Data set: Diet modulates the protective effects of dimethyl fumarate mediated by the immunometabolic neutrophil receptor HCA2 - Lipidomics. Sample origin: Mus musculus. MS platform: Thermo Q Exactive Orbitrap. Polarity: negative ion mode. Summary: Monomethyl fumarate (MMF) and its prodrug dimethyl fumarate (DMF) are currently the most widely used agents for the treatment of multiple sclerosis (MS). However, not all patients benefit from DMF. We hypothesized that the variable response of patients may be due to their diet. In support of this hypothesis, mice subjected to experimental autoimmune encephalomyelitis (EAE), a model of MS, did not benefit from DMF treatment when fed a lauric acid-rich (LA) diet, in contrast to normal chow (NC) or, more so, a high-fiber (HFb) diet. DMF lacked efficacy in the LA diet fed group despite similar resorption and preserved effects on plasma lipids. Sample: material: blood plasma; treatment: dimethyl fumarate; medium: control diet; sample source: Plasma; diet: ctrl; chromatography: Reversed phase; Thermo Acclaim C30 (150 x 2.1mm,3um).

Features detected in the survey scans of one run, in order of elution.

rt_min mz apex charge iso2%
4.86 880.6173 1.0e5 1 -
4.86 1004.3200 9.2e4 1 -
4.89 639.4310 4.1e4 - -
4.91 958.5704 1.8e5 1 23
4.96 760.5201 1.3e5 - -
4.98 987.6203 4.2e5 1 -
4.98 293.1758 1.4e5 - -
4.98 648.4255 1.4e5 - -
4.98 588.4041 1.4e5 - -
4.98 341.9991 1.1e5 - -
5.01 832.2892 3.4e5 1 -
5.01 315.0414 3.1e5 - -
5.01 1293.5327 2.9e5 - -
5.01 593.4788 2.7e5 - -
5.01 595.2616 2.3e5 - -
5.01 727.2263 2.2e5 - -
5.01 985.6037 2.1e5 - -
5.01 591.2503 1.9e5 - -
5.01 659.2382 1.9e5 - -
5.01 325.1841 1.6e5 - -
5.01 1011.5586 1.6e5 - -
5.01 1077.1914 1.5e5 - -
5.01 849.2694 1.5e5 - -
5.01 1079.5437 1.3e5 - -
5.01 329.0302 1.3e5 - -
5.01 955.2325 1.3e5 - -
5.04 805.2421 6.7e5 1 -
5.04 1157.5609 6.5e5 1 -
5.04 931.6173 5.3e5 - -
5.04 577.3178 5.2e5 1 -
5.04 491.3198 5.1e5 1 -
5.04 1225.5461 4.2e5 1 -
5.04 873.2297 4.2e5 1 -
5.04 751.2704 1.9e5 - -
5.04 900.2759 1.7e5 - -
5.04 344.9976 1.6e5 - -
5.04 781.2798 1.6e5 - -
5.04 931.1883 1.5e5 - -
5.04 795.2140 1.4e5 - -
5.04 300.0048 1.4e5 - -
5.04 863.2001 1.3e5 - -
5.04 713.2932 1.1e5 - -
5.04 378.1527 9.8e4 - -
5.04 487.3795 9.4e4 - -
5.04 459.3271 9.4e4 - -
5.08 941.2172 3.1e5 1 -
5.08 1009.2047 2.4e5 - -
5.08 887.2455 1.2e5 - -
5.08 1145.1813 8.3e4 - -
5.14 551.3590 2.6e5 - -
5.14 752.5149 1.6e5 - -
5.14 441.0877 1.1e5 - -
5.14 577.3747 9.5e4 - -
5.14 594.4819 9.0e4 - -
5.18 862.6057 2.3e5 1 -
5.18 452.9228 8.3e4 - -
5.18 509.3301 5.0e4 - -
5.18 418.9990 4.2e4 - -
5.22 978.5960 4.1e5 1 22
5.22 937.5827 1.1e5 - -
5.22 520.3776 6.9e4 - -
5.22 440.0800 6.6e4 - -
5.25 722.5042 1.6e5 1 -
5.25 580.3992 4.8e4 - -
5.25 780.2033 4.2e4 - -
5.27 508.3564 1.5e5 1 -
5.27 792.8612 5.6e4 - -
5.30 683.2831 2.1e5 1 -
5.30 887.2460 1.6e5 1 -
5.30 819.2586 1.5e5 1 -
5.30 591.3342 1.0e5 - -
5.30 751.9203 7.9e4 - -
5.30 535.3079 7.0e4 - -
5.30 738.8898 6.2e4 - -
5.30 615.9452 6.2e4 - -
5.30 591.3905 5.5e4 - -
5.30 632.9246 4.3e4 - -
5.33 547.3078 6.4e5 1 -
5.33 564.2979 2.5e5 1 -
5.33 615.2952 2.1e5 1 -
5.33 751.2707 2.1e5 1 -
5.33 537.2788 1.3e5 - -
5.33 610.4091 1.1e5 1 -
5.33 548.4086 1.1e5 - -
5.33 608.4302 7.4e4 - -
5.33 510.8813 6.5e4 - -
5.33 518.3625 6.3e4 - -
5.33 539.2758 5.1e4 - -
5.33 741.2421 4.0e4 - -
5.36 955.2333 1.0e5 - -
5.36 552.3677 9.5e4 - -
5.36 550.3880 7.5e4 - -
5.36 378.2417 3.6e4 - -
5.36 714.8451 3.6e4 - -
5.38 522.3933 3.4e5 1 -
5.38 492.3464 3.2e5 1 -
5.38 582.4149 2.9e5 1 -
5.38 446.3310 5.2e4 - -
5.38 650.4027 4.1e4 - -
5.38 786.3779 4.0e4 - -
5.38 560.3332 3.9e4 - -
5.41 422.3070 1.5e5 1 -
5.41 509.3304 8.6e4 1 -
5.41 819.9085 3.5e4 - -
5.47 698.4782 4.1e4 1 -
5.49 494.3625 3.3e5 1 5
5.49 463.3226 5.5e4 1 -
5.49 480.3096 5.2e4 - -
5.49 562.3501 4.0e4 1 -
5.55 427.3223 8.6e4 1 -
5.58 650.4418 4.8e4 - -
5.64 522.3721 8.9e4 - -
5.64 724.8738 7.9e4 - -
5.64 634.4730 5.8e4 - -
5.67 561.3229 3.4e5 - -
5.67 564.4042 1.1e5 - -
5.70 556.3797 3.4e5 - -
5.70 673.3939 2.0e5 - -
5.70 588.4304 1.7e5 - -
5.70 851.6290 1.7e5 - -
5.73 923.5072 3.2e5 - -
5.73 1125.4892 2.2e5 - -
5.75 1076.4573 5.2e5 - -
5.75 794.4797 3.8e5 - -
5.75 821.4982 3.8e5 1 -
5.75 848.5343 3.3e5 - -
5.75 1144.4450 3.2e5 1 -
5.75 1212.4328 2.8e5 - -
5.75 862.4669 1.5e5 - -
5.75 341.9996 9.3e4 - -
5.79 520.9104 3.5e5 - -
5.79 315.0415 3.2e5 - -
5.79 656.8861 2.3e5 - -
5.79 293.1759 2.3e5 - -
5.83 383.1897 7.2e5 - -
5.83 650.4413 3.9e5 1 -
5.83 361.1636 2.4e5 - -
5.83 325.1845 2.0e5 - -
5.83 351.2521 1.5e5 - -
5.83 311.1689 1.5e5 - -
5.83 283.2644 1.3e5 - -
5.83 300.0049 1.3e5 - -
5.83 602.9140 1.1e5 - -
5.86 590.4466 7.0e5 1 -
5.86 590.4202 3.1e5 - -
5.86 588.8983 2.9e5 - -
5.86 717.5207 1.7e5 - -
5.86 441.0885 8.0e4 - -
5.90 881.5204 6.7e4 - -
5.93 624.4257 6.4e5 1 9
5.93 564.4042 5.0e5 1 7
5.93 865.5041 2.3e5 1 -
5.93 971.6268 1.1e5 1 -
5.93 619.4225 8.0e4 1 -
5.93 828.3895 6.6e4 1 -
5.93 896.3767 5.6e4 - -
5.93 964.3641 5.1e4 - -
5.93 933.4924 4.8e4 1 -
5.93 593.4069 4.6e4 - -
5.97 692.4139 8.8e4 1 -
5.97 969.6112 7.9e4 1 -
5.97 760.4010 7.6e4 1 -
5.97 901.5471 5.7e4 1 -
6.00 1442.7813 2.2e5 1 48
6.00 1510.7689 5.8e4 - -
6.00 817.5504 3.5e4 - -
6.03 1368.7650 1.7e5 1 42
6.03 786.5100 7.0e4 1 -
6.03 1436.7539 3.9e4 1 -
6.06 602.4472 3.9e5 1 -
6.06 490.3577 6.6e4 - -
6.06 676.4577 3.5e4 1 -
6.06 1253.7725 3.5e4 1 44
6.09 536.3885 1.9e5 1 8
6.09 655.4229 1.1e5 1 12
6.09 594.3937 3.8e4 - -
6.11 560.4362 6.0e5 1 -
6.11 590.4468 2.6e5 - -
6.11 866.5573 1.1e5 1 -
6.11 572.4364 5.5e4 1 -
6.11 604.3767 4.8e4 1 -
6.11 879.5046 3.6e4 1 -
6.14 842.5570 1.5e5 1 -
6.14 1473.8154 4.1e4 - -
6.19 841.5042 1.5e5 1 12
6.19 780.5467 1.5e5 1 -
6.19 1550.8451 4.6e4 1 -
6.19 806.4998 4.4e4 1 -
6.22 1472.8141 4.2e4 - -
6.24 601.3729 3.5e5 1 11
6.24 855.5045 1.3e5 - -
6.24 805.3356 9.7e4 1 -
6.24 647.3788 9.5e4 1 -
6.24 669.3611 9.3e4 1 -
6.24 783.3534 8.2e4 - -
6.24 737.3482 8.1e4 - -
6.24 605.4075 7.2e4 1 -
6.24 873.3225 6.6e4 - -
6.24 1496.8838 4.8e4 1 -
6.24 1009.2979 4.8e4 - -
6.24 941.3102 4.8e4 - -
6.24 705.5202 4.6e4 - -
6.27 762.5085 1.8e5 1 13
6.27 672.4502 1.2e5 1 -
6.27 715.3664 7.6e4 1 -
6.27 1339.7050 7.6e4 1 -
6.27 808.4251 6.1e4 - -
6.27 646.8575 5.2e4 - -
6.27 740.4379 5.1e4 - -
6.27 876.4132 5.0e4 - -
6.27 818.5563 4.4e4 1 -
6.27 868.5698 4.1e4 1 -
6.27 1012.3895 3.8e4 - -
6.27 806.8770 3.5e4 - -
6.30 1135.7084 1.5e5 1 -
6.30 724.8736 8.4e4 - -
6.30 896.5459 7.2e4 1 -
6.30 1394.7805 5.7e4 1 -
6.30 607.4626 4.1e4 - -
6.30 689.4403 3.7e4 - -
6.33 750.5357 5.1e5 1 10
6.33 769.5515 5.8e4 - -
6.36 607.4224 4.1e5 1 9
6.36 597.3935 1.1e5 1 31
6.36 919.4600 4.7e4 2 -
6.36 651.4486 4.7e4 - -
6.36 885.4911 4.4e4 1 -
6.36 586.4516 4.3e4 - -
6.39 817.5037 2.5e5 1 -
6.39 619.4223 1.8e5 1 -
6.39 1534.8484 1.6e5 1 45
6.39 911.4622 1.2e5 2 -
6.39 1117.6981 6.8e4 1 -
6.39 1182.7130 5.3e4 1 -
6.39 1602.8386 4.6e4 - -
6.39 624.4122 3.7e4 - -
6.41 1119.7154 6.0e5 1 31
6.41 1356.7648 3.7e5 1 32
6.41 903.4643 9.6e4 2 -
6.41 662.4647 9.1e4 1 -
6.41 1424.7507 7.2e4 1 -
6.41 1155.6914 5.1e4 1 44
6.41 1235.7452 5.1e4 - -
6.41 1492.7381 4.8e4 - -
6.44 1133.6943 2.0e5 1 -
6.44 735.5305 1.2e5 1 -
6.44 947.5041 3.8e4 - -
6.44 609.3935 3.7e4 - -
6.47 616.4621 2.6e5 1 -
6.47 782.4990 9.8e4 1 -
6.47 675.5085 6.3e4 - -
6.47 1323.7100 5.8e4 - -
6.47 1269.7331 4.5e4 - -
6.47 829.4885 4.2e4 - -
6.47 892.6857 4.2e4 - -
6.49 854.4990 4.0e5 - -
6.49 1388.7908 1.3e5 1 41
6.49 738.5089 1.2e5 1 -
6.49 876.4813 9.5e4 1 -
6.49 925.5224 9.2e4 1 -
6.49 944.4685 7.5e4 1 -
6.49 659.4296 4.6e4 - -
6.49 632.4108 4.2e4 - -
6.49 731.5358 4.0e4 1 -
6.51 642.4395 1.2e5 1 -
6.51 846.4025 7.0e4 1 -
6.51 778.4150 6.4e4 - -
6.51 1012.4550 5.9e4 1 -
6.51 577.4505 5.6e4 - -
6.51 710.4271 5.5e4 1 -
6.51 714.8449 4.3e4 - -
6.51 891.6821 4.1e4 - -
6.51 914.3893 3.9e4 - -
6.54 887.5329 1.2e5 1 21
6.54 857.5184 1.0e5 1 -
6.54 636.4617 5.6e4 - -
6.56 844.5691 5.7e4 - -
6.58 872.5461 3.3e5 1 16
6.58 842.5563 1.1e5 - -
6.58 940.5336 5.8e4 1 -
6.61 855.5031 2.6e5 - -
6.61 1008.5221 5.0e4 - -
6.64 793.5036 1.7e5 1 13
6.64 638.4411 1.7e5 1 12
6.64 701.5242 1.3e5 1 -
6.64 578.4193 1.2e5 1 -
6.64 905.5204 1.2e5 1 15
6.64 829.5338 8.8e4 1 -
6.64 474.3621 6.9e4 1 -
6.64 867.5193 6.5e4 - -
6.64 965.5085 5.2e4 - -
6.64 861.4923 4.1e4 - -
6.66 1470.8109 4.6e5 1 40
6.66 761.5458 4.0e5 1 12
6.66 1538.7994 1.1e5 1 46
6.66 520.3772 7.9e4 1 -
6.66 897.5200 6.3e4 1 -
6.66 1606.7855 5.2e4 1 65
6.66 1189.7571 4.8e4 - -
6.66 1033.4955 4.0e4 - -
6.69 762.5086 1.4e5 1 -
6.69 686.4652 9.3e4 1 -
6.69 822.4411 4.9e4 1 -
6.69 890.4270 4.5e4 1 -
6.69 754.4530 4.4e4 - -
6.69 846.5300 3.7e4 1 -
6.71 1305.7534 2.4e5 1 32
6.71 610.4455 9.5e4 1 -
6.71 550.4244 8.8e4 1 -
6.71 1259.7457 7.5e4 1 23
6.71 1373.7410 7.2e4 1 -
6.71 1441.7305 4.4e4 1 -
6.71 1194.5121 3.6e4 1 -
6.74 845.5819 8.8e4 - -
6.74 1321.6937 5.6e4 1 -
6.74 1058.5359 4.6e4 - -
6.74 1445.7989 4.0e4 1 -
6.74 1126.5242 3.7e4 - -
6.74 772.5143 3.5e4 - -
6.76 922.5618 3.9e5 1 21
6.76 901.5462 1.2e5 1 25
6.76 990.5484 6.8e4 1 -
6.76 899.4902 4.0e4 - -
6.79 830.4986 5.8e5 1 26
6.79 852.4805 1.4e5 1 -
6.79 920.4682 1.1e5 1 -
6.79 988.4555 8.0e4 1 -
6.79 1056.4422 5.2e4 1 -
6.79 1124.4308 3.9e4 1 -
6.79 796.5268 3.6e4 - -
6.81 769.5031 1.6e5 1 -
6.81 846.5863 8.4e4 1 -
6.85 616.4618 3.2e5 1 -
6.85 611.4085 1.6e5 1 34
6.85 790.5665 1.5e5 1 -
6.85 1719.9163 6.7e4 1 -
6.85 792.8611 5.4e4 - -
6.85 1183.6906 4.3e4 1 -
6.85 689.4248 3.5e4 - -
6.87 522.3926 8.9e4 1 -
6.87 665.4639 7.6e4 1 -
6.87 815.6294 7.5e4 1 -
6.87 638.4266 7.0e4 1 -
6.87 868.5145 6.6e4 - -
6.87 1324.4565 5.9e4 - -
6.87 882.4597 4.4e4 2 -
6.90 787.5225 2.8e5 - -
6.90 1532.8324 1.2e5 1 38
6.90 818.4986 8.5e4 1 -
6.90 1195.4460 8.4e4 1 -
6.90 1127.4584 7.0e4 1 -
6.90 586.4508 6.4e4 - -
6.90 884.5304 6.1e4 - -
6.90 843.5192 4.4e4 - -
6.93 659.5132 7.1e5 1 11
6.93 604.4616 2.9e5 1 -
6.93 923.4961 1.9e5 1 -
6.93 991.4831 1.6e5 1 -
6.93 1059.4715 1.3e5 1 -
6.93 816.5407 1.1e5 - -
6.93 958.5045 9.2e4 - -
6.93 890.5190 9.2e4 1 -
6.93 1026.4954 6.3e4 1 -
6.93 866.5557 5.1e4 - -
6.93 1162.4639 4.1e4 - -
6.97 855.5051 6.3e5 1 -
6.97 1516.8365 3.7e5 1 35
6.97 1028.5077 3.1e5 1 -
6.97 968.5129 2.4e5 1 -
6.97 1036.4999 2.0e5 - -
6.97 1584.8225 1.0e5 - -
6.97 1289.7590 9.8e4 - -
6.97 1094.4770 5.9e4 - -
6.99 892.5324 6.3e5 1 -
6.99 960.5193 4.4e5 1 -
6.99 738.5077 3.9e5 1 -
6.99 900.5263 3.2e5 1 -
6.99 806.4974 2.9e5 1 18
6.99 1096.4940 2.4e5 1 -
6.99 1164.4808 1.9e5 1 -
6.99 1232.4685 1.2e5 - -
6.99 1300.4572 1.1e5 - -
6.99 1104.4888 9.3e4 - -
6.99 828.4798 8.5e4 - -
6.99 814.5160 5.3e4 - -
7.03 969.6091 6.0e5 1 22
7.03 1574.7390 4.0e5 1 36
7.03 1189.7552 3.9e5 1 -
7.03 1254.7647 3.5e5 1 44
7.03 1227.7461 2.2e5 1 67
7.03 652.4557 2.2e5 1 -
7.03 1642.7226 1.4e5 - -
7.03 1353.6735 1.1e5 - -
7.03 718.5473 1.0e5 - -
7.03 1306.4846 7.4e4 - -
7.03 722.4973 6.0e4 - -
7.03 870.5860 5.6e4 - -
7.07 788.5231 5.8e5 1 -
7.07 1034.5350 4.2e5 1 -
7.07 819.5652 3.3e5 1 18
